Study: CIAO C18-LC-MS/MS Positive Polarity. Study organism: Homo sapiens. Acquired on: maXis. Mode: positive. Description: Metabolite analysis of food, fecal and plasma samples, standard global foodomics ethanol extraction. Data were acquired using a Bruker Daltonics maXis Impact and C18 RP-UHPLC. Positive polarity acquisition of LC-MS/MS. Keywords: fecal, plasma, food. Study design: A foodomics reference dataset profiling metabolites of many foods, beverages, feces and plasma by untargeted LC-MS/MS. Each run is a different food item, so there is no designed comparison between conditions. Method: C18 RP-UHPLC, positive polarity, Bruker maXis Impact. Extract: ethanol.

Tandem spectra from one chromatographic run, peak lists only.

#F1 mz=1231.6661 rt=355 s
635.3090 | 100
1231.6648 | 76
510.2287 | 40
636.3135 | 39
641.3271 | 24
511.2306 | 15
456.2198 | 15
619.3440 | 12
305.1858 | 10
331.1354 | 9
621.3231 | 9
367.1599 | 8
633.2932 | 8
637.3130 | 7

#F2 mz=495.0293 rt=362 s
304.9308 | 100
246.9250 | 46
308.0677 | 31
262.0631 | 31
234.0674 | 26
249.0552 | 20
263.0676 | 15
477.0195 | 14
221.0600 | 13
305.9335 | 10
235.0755 | 9
307.0602 | 9
388.9659 | 6
250.0585 | 6

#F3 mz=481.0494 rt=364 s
246.9251 | 100
250.0626 | 64
290.9507 | 58
294.0882 | 23
463.0394 | 17
171.0799 | 12
251.0659 | 11
247.9290 | 10
248.0814 | 10
376.9661 | 10
291.9554 | 9
259.0753 | 9
289.1536 | 9
464.0414 | 8

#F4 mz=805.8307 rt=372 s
776.3134 | 100
748.3195 | 41
777.3177 | 41
369.0847 | 33
662.2819 | 31
749.3261 | 30
716.2928 | 27
663.2895 | 22
754.3317 | 19
550.1284 | 17
717.2963 | 13
383.0864 | 11
722.3032 | 11
384.0948 | 10

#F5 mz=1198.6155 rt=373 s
808.3390 | 100
754.3300 | 60
809.3417 | 50
786.3557 | 48
755.3351 | 26
792.2787 | 21
787.3622 | 19
810.3469 | 13
151.0754 | 12
756.3338 | 11
550.1274 | 10
793.2818 | 10
824.3033 | 9
163.1117 | 8

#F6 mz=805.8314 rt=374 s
776.3132 | 100
748.3196 | 46
777.3159 | 40
369.0844 | 36
749.3235 | 32
662.2831 | 31
716.2921 | 28
663.2863 | 23
754.3324 | 22
550.1277 | 19
717.2962 | 14
722.3029 | 13
383.0888 | 12
384.0936 | 12

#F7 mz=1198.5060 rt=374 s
808.3391 | 100
809.3430 | 49
754.3317 | 39
786.3572 | 27
755.3351 | 17
792.2784 | 15
787.3602 | 14
810.3444 | 13
151.0758 | 9
550.1292 | 9
793.2802 | 6
582.1541 | 5
756.3389 | 5
824.3032 | 5

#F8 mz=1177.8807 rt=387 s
357.2789 | 100
358.2822 | 26
375.2889 | 19
785.5906 | 16
786.5939 | 9
339.2686 | 6
376.2926 | 5
359.2853 | 4
767.5800 | 3

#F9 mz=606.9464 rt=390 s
372.8214 | 100
249.0549 | 40
375.9582 | 30
416.8474 | 19
247.0759 | 17
588.9343 | 15
544.9083 | 12
373.9804 | 11
357.2782 | 7
250.0580 | 7
373.8255 | 6
374.9528 | 5
376.9628 | 4
131.0490 | 4

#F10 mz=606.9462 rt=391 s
372.8213 | 100
249.0551 | 35
375.9584 | 33
416.8477 | 24
247.0762 | 21
588.9380 | 14
373.9804 | 13
544.9114 | 12
357.2787 | 9
250.0565 | 9
373.8256 | 8
374.9507 | 7
221.0592 | 5
419.9864 | 5

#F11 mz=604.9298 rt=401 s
372.8216 | 100
484.2694 | 21
416.8464 | 20
329.1594 | 16
255.1205 | 12
271.1154 | 11
97.0649 | 10
209.0790 | 10
123.0436 | 9
123.0804 | 9
197.0768 | 9
373.8223 | 9
169.0866 | 7
281.1349 | 7

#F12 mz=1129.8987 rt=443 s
359.2945 | 100
360.2978 | 27
341.2841 | 14
323.2735 | 5
342.2873 | 4
361.3007 | 3
195.1384 | 3

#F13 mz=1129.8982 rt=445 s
359.2943 | 100
360.2980 | 25
341.2835 | 14
323.2726 | 5
342.2873 | 4
149.1321 | 3
361.3011 | 3
195.1383 | 3

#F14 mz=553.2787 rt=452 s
553.2805 | 100
123.0411 | 10
123.0812 | 7
181.0828 | 6
267.1195 | 6
509.2565 | 6
295.1130 | 6
209.0778 | 5
551.3516 | 4
237.1079 | 4
525.2842 | 4
137.0586 | 4
551.2645 | 4
223.0947 | 4

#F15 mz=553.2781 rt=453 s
553.2799 | 100
295.1509 | 11
307.1509 | 11
551.3537 | 9
295.1155 | 8
209.0767 | 8
123.0424 | 8
237.1097 | 8
509.2560 | 7
265.1052 | 7
123.0792 | 7
181.0858 | 7
197.0786 | 7
313.1645 | 7

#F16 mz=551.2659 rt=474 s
551.2635 | 100
523.2692 | 44
524.2753 | 16
495.2727 | 12
123.0422 | 8
536.2416 | 6
451.2480 | 5
123.0799 | 4
181.0844 | 4
525.2748 | 4
197.0789 | 4
463.2169 | 3
251.1280 | 3
496.2787 | 3

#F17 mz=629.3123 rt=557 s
329.1604 | 100
123.0422 | 82
181.0831 | 67
255.1197 | 63
137.0576 | 62
209.0779 | 61
325.1652 | 51
237.1092 | 51
123.0803 | 44
223.0951 | 43
197.0786 | 38
295.1133 | 34
323.1492 | 34
341.1556 | 29

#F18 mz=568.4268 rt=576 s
145.1007 | 100
123.0807 | 84
133.1017 | 71
157.1017 | 71
181.0835 | 61
123.0418 | 60
282.2827 | 55
173.1322 | 55
209.1317 | 46
209.0789 | 45
119.0857 | 44
183.1170 | 44
159.1176 | 43
199.1488 | 43

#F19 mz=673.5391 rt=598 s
355.2634 | 100
309.2578 | 41
537.4872 | 32
329.1567 | 28
356.2665 | 27
337.2532 | 27
123.0423 | 17
181.0832 | 14
197.0780 | 13
255.1191 | 13
209.0783 | 12
137.0574 | 12
338.2558 | 10
313.1642 | 10

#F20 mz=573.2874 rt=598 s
329.1573 | 100
123.0422 | 67
571.4633 | 60
137.0572 | 57
123.0804 | 57
197.0797 | 55
181.0829 | 52
255.1218 | 52
195.0996 | 50
237.1105 | 47
313.1619 | 45
209.0796 | 34
183.0616 | 29
165.0903 | 29

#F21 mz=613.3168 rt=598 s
123.0427 | 100
329.1579 | 76
181.0824 | 75
209.0781 | 73
313.1610 | 65
137.0572 | 64
123.0806 | 52
237.1091 | 51
193.0855 | 49
309.1310 | 48
183.0652 | 47
197.0797 | 46
323.1451 | 44
195.1014 | 43

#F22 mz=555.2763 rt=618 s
123.0805 | 100
123.0414 | 96
181.0843 | 92
237.1096 | 75
137.0583 | 67
255.1206 | 65
295.1530 | 63
295.1160 | 62
267.1199 | 60
195.0988 | 60
193.0834 | 58
235.1320 | 57
209.0798 | 51
139.0750 | 50

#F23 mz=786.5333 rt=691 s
124.0873 | 100
607.3914 | 43
551.3294 | 39
663.4524 | 35
495.2657 | 32
608.3928 | 20
664.4561 | 18
552.3303 | 16
496.2711 | 10
125.0917 | 7
123.0823 | 6
122.0976 | 6
439.2018 | 5
137.0571 | 4

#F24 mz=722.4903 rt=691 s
495.2661 | 100
551.3284 | 99
607.3909 | 95
663.4521 | 66
608.3930 | 38
552.3322 | 38
664.4576 | 29
496.2697 | 28
439.2030 | 19
685.4368 | 18
609.4004 | 8
553.3359 | 7
665.4590 | 7
440.2063 | 5

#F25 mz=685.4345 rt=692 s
685.4354 | 100
329.1568 | 6
123.0805 | 5
255.1222 | 4
137.0587 | 3
124.0858 | 3
181.0844 | 3
123.0425 | 3
97.0662 | 3
137.0970 | 3
251.1253 | 3
385.1835 | 3
237.1133 | 2
169.0853 | 2

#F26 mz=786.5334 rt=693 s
124.0873 | 100
607.3913 | 46
663.4525 | 41
551.3287 | 38
495.2654 | 36
608.3929 | 19
664.4576 | 14
552.3320 | 13
496.2697 | 10
125.0895 | 8
439.2027 | 6
609.3960 | 5
122.0963 | 4
553.3326 | 3

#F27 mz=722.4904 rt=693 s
551.3281 | 100
607.3906 | 97
495.2665 | 91
663.4528 | 66
552.3305 | 41
608.3950 | 37
496.2693 | 32
664.4574 | 32
439.2036 | 21
685.4374 | 20
665.4605 | 8
553.3340 | 8
609.3977 | 7
497.2713 | 6

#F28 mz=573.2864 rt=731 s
329.1578 | 100
255.1198 | 61
123.0424 | 57
195.0996 | 53
181.0839 | 41
197.0798 | 38
237.1081 | 35
223.0934 | 33
209.0787 | 31
137.0565 | 29
313.1624 | 28
211.0950 | 27
571.4647 | 25
123.0820 | 25

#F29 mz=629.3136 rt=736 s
329.1561 | 100
123.0428 | 66
255.1207 | 59
195.0990 | 51
313.1608 | 47
137.0580 | 45
197.0776 | 43
341.1565 | 39
325.1622 | 35
181.0839 | 34
311.1455 | 29
323.1489 | 27
209.0799 | 27
267.1196 | 22

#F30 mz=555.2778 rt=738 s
123.0425 | 100
181.0842 | 60
237.1106 | 60
223.0941 | 53
137.0579 | 49
197.0806 | 47
255.1238 | 42
193.0830 | 38
195.1007 | 38
251.1236 | 35
267.1192 | 33
295.1505 | 30
209.0797 | 28
183.0639 | 28
